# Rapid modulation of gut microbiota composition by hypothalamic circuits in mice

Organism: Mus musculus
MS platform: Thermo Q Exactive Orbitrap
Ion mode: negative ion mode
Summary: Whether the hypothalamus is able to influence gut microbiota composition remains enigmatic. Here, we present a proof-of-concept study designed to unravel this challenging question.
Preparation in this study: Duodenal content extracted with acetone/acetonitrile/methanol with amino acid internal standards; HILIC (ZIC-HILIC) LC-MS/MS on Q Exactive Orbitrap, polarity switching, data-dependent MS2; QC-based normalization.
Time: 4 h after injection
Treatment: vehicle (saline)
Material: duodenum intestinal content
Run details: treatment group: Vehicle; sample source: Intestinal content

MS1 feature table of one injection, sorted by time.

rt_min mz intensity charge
4.87 577.1595 5.3e4 -
4.87 417.1990 5.3e4 -
4.87 204.0704 5.3e4 -
4.87 138.9719 5.3e4 -
4.87 501.2304 5.1e4 -
4.87 137.9679 5.1e4 -
4.87 221.0671 5.0e4 -
4.87 140.9875 5.0e4 -
4.87 158.0106 4.8e4 -
4.87 195.0341 4.7e4 -
4.87 80.9656 4.7e4 -
4.87 163.9093 4.5e4 -
4.87 255.0723 4.4e4 -
4.87 265.1476 4.3e4 -
4.87 115.0413 4.2e4 -
4.87 230.0670 4.1e4 -
4.87 88.0045 4.1e4 -
4.87 238.0206 4.1e4 -
4.87 286.0416 3.8e4 -
4.87 228.9018 3.7e4 -
4.87 164.9952 3.4e4 -
4.87 127.0526 3.3e4 -
4.87 128.9608 3.1e4 -
4.87 212.0339 2.9e4 -
4.87 221.0016 2.8e4 -
4.92 245.1143 7.9e5 1
4.92 404.1927 2.8e5 1
4.92 160.8430 2.2e5 -
4.92 162.8403 2.2e5 -
4.92 308.1099 1.8e5 -
4.92 99.0096 1.7e5 -
4.92 201.0540 1.1e5 -
4.92 190.0728 9.8e4 -
4.92 142.9998 9.4e4 -
4.92 236.0053 7.6e4 -
4.92 241.0124 6.2e4 -
4.92 192.0344 5.7e4 -
4.92 136.0163 4.1e4 -
4.92 212.9999 4.0e4 -
4.92 63.9926 4.0e4 -
4.92 268.0306 3.9e4 -
4.92 139.0160 3.7e4 -
4.92 168.9821 2.9e4 -
4.92 116.9299 2.9e4 -
4.98 421.1365 5.2e5 1
4.98 255.0884 1.4e5 -
4.98 375.1311 1.3e5 -
4.98 183.0052 1.2e5 -
4.98 199.0385 1.2e5 -
4.98 411.1082 1.1e5 -
4.98 359.1575 1.0e5 -
4.98 126.0209 8.4e4 -
4.98 211.0827 7.7e4 -
4.98 189.0048 5.7e4 -
4.98 395.1331 5.6e4 -
4.98 211.0291 3.3e4 -
5.03 228.9826 2.2e5 -
5.03 209.0672 1.6e5 -
5.03 228.0516 1.5e5 -
5.03 291.0985 1.5e5 -
5.03 219.0148 1.2e5 -
5.03 305.0126 6.9e4 -
5.03 330.1307 5.6e4 -
5.03 310.9319 5.5e4 -
5.03 277.0024 5.2e4 -
5.03 331.0785 5.2e4 -
5.03 151.0404 5.0e4 -
5.03 165.0777 4.6e4 -
5.03 147.0675 4.0e4 -
5.03 461.2673 3.8e4 -
5.03 697.4837 3.2e4 -
5.03 156.0676 2.9e4 -
5.09 756.3420 5.5e5 1
5.09 333.0941 4.1e5 -
5.09 357.0554 4.0e5 -
5.09 85.0300 3.8e5 -
5.09 475.0663 2.4e5 -
5.09 349.0890 2.3e5 -
5.09 371.0057 2.2e5 -
5.09 159.0309 1.9e5 -
5.09 347.0735 1.7e5 -
5.09 246.9921 1.2e5 -
5.09 539.1811 1.1e5 -
5.09 714.5105 1.1e5 1
5.09 110.0260 9.5e4 -
5.09 200.0570 9.3e4 -
5.09 61.9863 9.0e4 -
5.09 140.0366 8.9e4 -
5.09 123.9723 7.9e4 -
5.09 467.1905 6.4e4 -
5.09 122.0261 5.1e4 -
5.09 131.0247 4.7e4 -
5.09 65.9980 3.6e4 -
5.09 151.0158 3.5e4 -
5.09 120.9026 2.4e4 -
5.14 132.9930 8.5e5 -
5.14 303.0595 8.0e5 -
5.14 152.0243 7.3e5 -
5.14 182.9981 3.0e5 -
5.14 664.3028 2.4e5 -
